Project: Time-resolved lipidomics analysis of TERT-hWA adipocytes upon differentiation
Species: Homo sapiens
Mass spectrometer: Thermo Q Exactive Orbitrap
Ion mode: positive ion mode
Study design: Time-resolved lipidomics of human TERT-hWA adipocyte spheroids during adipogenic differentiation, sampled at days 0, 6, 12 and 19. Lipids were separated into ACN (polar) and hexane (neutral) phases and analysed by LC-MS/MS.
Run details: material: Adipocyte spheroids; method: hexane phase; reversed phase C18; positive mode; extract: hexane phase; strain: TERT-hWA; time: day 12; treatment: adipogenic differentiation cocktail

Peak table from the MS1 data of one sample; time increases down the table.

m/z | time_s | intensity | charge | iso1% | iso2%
285.2982 | 741 | 3.6e4 | - | - | -
344.8660 | 744 | 1.1e5 | - | - | -
729.5636 | 744 | 7.7e4 | - | - | -
268.1756 | 744 | 4.6e4 | - | - | -
288.2171 | 744 | 4.3e4 | - | - | -
725.4931 | 746 | 1.3e5 | - | - | -
694.5978 | 746 | 1.1e5 | - | - | -
724.6082 | 746 | 8.5e4 | - | - | -
628.5005 | 746 | 4.5e4 | - | - | -
334.8371 | 746 | 4.1e4 | - | - | -
666.5665 | 749 | 3.2e5 | 1 | 44 | -
381.2995 | 749 | 2.3e5 | - | - | -
736.6446 | 749 | 1.9e5 | - | - | -
708.6132 | 749 | 1.3e5 | - | - | -
722.6292 | 749 | 1.2e5 | - | - | -
1047.7843 | 749 | 1.0e5 | - | - | -
657.4487 | 749 | 8.0e4 | - | - | -
355.2826 | 749 | 7.0e4 | - | - | -
257.1361 | 749 | 6.5e4 | - | - | -
762.8203 | 749 | 4.5e4 | - | - | -
881.6841 | 749 | 4.3e4 | - | - | -
476.9055 | 749 | 3.7e4 | - | - | -
785.5686 | 752 | 1.5e5 | 1 | 60 | -
750.6238 | 752 | 6.1e4 | - | - | -
755.5799 | 752 | 6.0e4 | - | - | -
876.7314 | 752 | 5.3e4 | - | - | -
878.7399 | 752 | 4.6e4 | - | - | -
422.2899 | 752 | 3.4e4 | - | - | -
792.6705 | 755 | 1.8e5 | 1 | 50 | -
322.1863 | 755 | 1.4e5 | - | - | -
621.4488 | 755 | 8.8e4 | - | - | -
783.6110 | 755 | 5.5e4 | - | - | -
304.3000 | 755 | 4.1e4 | - | - | -
529.4620 | 757 | 2.3e5 | - | - | -
609.5338 | 757 | 2.3e5 | - | - | -
604.5789 | 757 | 2.0e5 | - | - | -
570.5465 | 757 | 1.9e5 | - | - | -
710.6290 | 757 | 1.4e5 | 1 | 36 | -
299.2578 | 757 | 1.4e5 | - | - | -
414.1833 | 757 | 1.3e5 | 1 | 32 | -
678.5279 | 757 | 1.1e5 | - | - | -
353.2682 | 757 | 1.1e5 | - | - | -
733.5373 | 757 | 9.4e4 | - | - | -
597.4861 | 757 | 9.2e4 | - | - | -
696.6134 | 757 | 7.7e4 | - | - | -
699.4755 | 757 | 7.7e4 | - | - | -
1021.7683 | 757 | 6.8e4 | - | - | -
521.4583 | 757 | 6.1e4 | - | - | -
285.2982 | 757 | 4.9e4 | - | - | -
380.2797 | 757 | 4.1e4 | - | - | -
712.6085 | 760 | 3.0e5 | 1 | 46 | 12
641.5548 | 760 | 8.7e4 | - | - | -
300.2169 | 760 | 4.7e4 | - | - | -
352.2333 | 760 | 4.4e4 | - | - | -
272.9437 | 760 | 3.8e4 | - | - | -
717.5643 | 763 | 2.9e5 | 1 | 48 | -
706.5983 | 763 | 1.8e5 | 1 | 41 | -
829.6537 | 763 | 7.4e4 | - | - | -
603.4967 | 763 | 6.7e4 | - | - | -
312.2531 | 763 | 4.6e4 | - | - | -
753.6432 | 763 | 4.3e4 | - | - | -
683.5222 | 766 | 3.2e5 | 1 | 39 | -
803.6370 | 766 | 2.6e5 | 1 | 51 | -
791.4700 | 766 | 2.3e5 | - | - | -
798.6822 | 766 | 1.6e5 | 1 | 61 | -
698.5931 | 766 | 1.1e5 | - | - | -
775.5303 | 766 | 9.6e4 | 1 | 66 | -
699.4984 | 766 | 8.7e4 | - | - | -
826.7114 | 766 | 6.4e4 | - | - | -
819.6116 | 766 | 5.1e4 | - | - | -
467.3733 | 766 | 4.3e4 | - | - | -
271.1152 | 766 | 3.9e4 | - | - | -
605.4762 | 768 | 2.7e5 | - | - | -
533.4580 | 768 | 1.6e5 | - | - | -
765.4540 | 768 | 8.8e4 | - | - | -
586.5196 | 768 | 6.7e4 | - | - | -
809.6278 | 768 | 6.5e4 | - | - | -
434.7806 | 768 | 4.6e4 | - | - | -
672.7777 | 768 | 4.5e4 | - | - | -
558.4874 | 771 | 1.9e5 | 1 | 37 | -
478.8444 | 771 | 1.8e5 | - | - | -
563.4449 | 771 | 1.4e5 | 1 | 48 | -
778.6556 | 771 | 8.1e4 | - | - | -
465.3580 | 771 | 7.7e4 | - | - | -
790.6564 | 771 | 6.8e4 | - | - | -
604.7896 | 771 | 6.7e4 | - | - | -
781.6743 | 771 | 6.6e4 | - | - | -
408.9182 | 771 | 6.3e4 | - | - | -
726.6243 | 771 | 5.4e4 | - | - | -
256.8506 | 771 | 5.3e4 | - | - | -
816.5833 | 771 | 4.9e4 | - | - | -
384.3472 | 771 | 4.7e4 | - | - | -
974.8118 | 771 | 4.4e4 | - | - | -
749.4813 | 774 | 2.7e5 | 1 | 48 | -
624.8481 | 774 | 2.5e5 | - | - | -
410.8567 | 774 | 2.1e5 | - | - | -
548.4356 | 774 | 1.7e5 | - | - | -
369.3519 | 774 | 1.5e5 | - | - | -
804.6726 | 774 | 1.2e5 | - | - | -
1083.9288 | 774 | 9.0e4 | - | - | -
1099.9022 | 774 | 8.4e4 | - | - | -
488.5037 | 774 | 7.6e4 | - | - | -
393.2881 | 774 | 7.3e4 | - | - | -
944.7395 | 774 | 7.1e4 | - | - | -
468.8153 | 774 | 6.5e4 | - | - | -
329.2301 | 774 | 6.3e4 | - | - | -
456.2303 | 774 | 6.2e4 | - | - | -
886.7675 | 774 | 5.6e4 | - | - | -
460.3058 | 774 | 5.5e4 | - | - | -
499.9050 | 774 | 5.2e4 | - | - | -
674.7755 | 774 | 5.0e4 | - | - | -
448.3502 | 774 | 4.9e4 | - | - | -
702.5356 | 774 | 4.8e4 | - | - | -
332.9158 | 774 | 4.5e4 | - | - | -
590.5518 | 776 | 4.0e5 | 1 | 41 | -
407.2947 | 776 | 3.9e5 | 1 | 41 | -
804.5921 | 776 | 2.4e5 | 1 | 47 | -
535.4745 | 776 | 2.0e5 | 1 | 46 | -
604.5640 | 776 | 1.6e5 | - | - | -
412.8536 | 776 | 1.4e5 | - | - | -
704.5848 | 776 | 1.3e5 | - | - | -
682.8065 | 776 | 1.3e5 | - | - | -
558.8577 | 776 | 1.2e5 | - | - | -
618.5443 | 776 | 1.2e5 | - | - | -
436.8710 | 776 | 9.2e4 | - | - | -
781.5170 | 776 | 8.7e4 | - | - | -
651.8675 | 776 | 7.9e4 | - | - | -
454.2938 | 776 | 6.7e4 | - | - | -
439.8723 | 776 | 6.1e4 | - | - | -
359.8591 | 776 | 5.9e4 | - | - | -
751.5629 | 776 | 5.9e4 | - | - | -
628.4996 | 776 | 5.8e4 | - | - | -
709.8255 | 776 | 5.7e4 | - | - | -
422.2900 | 776 | 5.1e4 | - | - | -
391.1074 | 776 | 4.3e4 | - | - | -
667.5706 | 779 | 1.5e5 | - | - | -
369.8881 | 779 | 1.1e5 | - | - | -
641.8386 | 779 | 8.6e4 | - | - | -
569.3870 | 779 | 7.9e4 | - | - | -
301.9005 | 779 | 7.5e4 | - | - | -
470.8125 | 779 | 6.8e4 | - | - | -
310.9131 | 779 | 5.2e4 | - | - | -
346.0096 | 779 | 5.1e4 | - | - | -
692.8355 | 782 | 2.0e5 | - | - | -
800.5888 | 782 | 1.2e5 | - | - | -
805.5448 | 782 | 9.0e4 | - | - | -
943.7360 | 782 | 7.1e4 | - | - | -
264.9286 | 782 | 6.9e4 | - | - | -
331.2230 | 782 | 6.2e4 | - | - | -
495.8342 | 782 | 5.4e4 | - | - | -
719.8547 | 782 | 5.4e4 | - | - | -
261.1312 | 782 | 5.0e4 | - | - | -
270.9779 | 782 | 4.6e4 | - | - | -
606.7874 | 782 | 4.0e4 | - | - | -
546.8319 | 784 | 1.7e5 | - | - | -
411.1724 | 784 | 5.9e4 | - | - | -
442.3027 | 784 | 5.0e4 | - | - | -
305.2524 | 784 | 4.0e4 | - | - | -
666.5679 | 787 | 3.0e5 | - | - | -
671.5228 | 787 | 1.5e5 | 1 | 62 | -
694.6000 | 787 | 7.7e4 | - | - | -
684.8034 | 787 | 7.1e4 | - | - | -
818.7813 | 787 | 6.2e4 | - | - | -
427.8470 | 787 | 5.4e4 | - | - | -
256.1757 | 787 | 5.3e4 | - | - | -
348.9904 | 787 | 5.0e4 | - | - | -
332.3312 | 787 | 4.7e4 | - | - | -
269.1363 | 787 | 4.6e4 | - | - | -
313.2354 | 787 | 3.6e4 | - | - | -
429.2407 | 790 | 3.5e5 | - | - | -
599.4651 | 790 | 1.5e5 | - | - | -
594.5101 | 790 | 1.1e5 | - | - | -
774.5743 | 790 | 1.0e5 | - | - | -
779.5300 | 790 | 7.8e4 | - | - | -
295.2117 | 790 | 4.3e4 | - | - | -
734.4790 | 792 | 3.3e5 | 1 | 49 | -
645.5074 | 792 | 3.1e5 | 1 | 35 | -
716.4679 | 792 | 2.7e5 | 1 | 45 | -
762.5103 | 792 | 2.7e5 | 1 | 54 | -
661.4808 | 792 | 9.5e4 | - | - | -
469.3296 | 792 | 8.4e4 | - | - | -
739.4331 | 792 | 8.1e4 | - | - | -
669.5876 | 792 | 5.7e4 | - | - | -
659.5007 | 795 | 1.8e5 | 1 | 45 | -
738.5470 | 795 | 1.4e5 | - | - | -
766.5801 | 795 | 1.1e5 | - | - | -
480.8413 | 795 | 1.1e5 | - | - | -
743.5020 | 795 | 1.1e5 | - | - | -
775.5302 | 795 | 8.8e4 | - | - | -
666.6046 | 795 | 7.7e4 | - | - | -
394.3017 | 795 | 5.0e4 | - | - | -
783.6117 | 795 | 4.9e4 | - | - | -
703.5471 | 795 | 4.5e4 | - | - | -
603.5230 | 798 | 3.5e5 | 1 | 35 | -
596.6099 | 798 | 1.3e5 | - | - | -
752.6404 | 798 | 9.0e4 | - | - | -
450.3582 | 798 | 4.1e4 | - | - | -
251.1639 | 798 | 4.1e4 | - | - | -
265.1802 | 798 | 3.9e4 | - | - | -
455.3143 | 798 | 3.7e4 | - | - | -
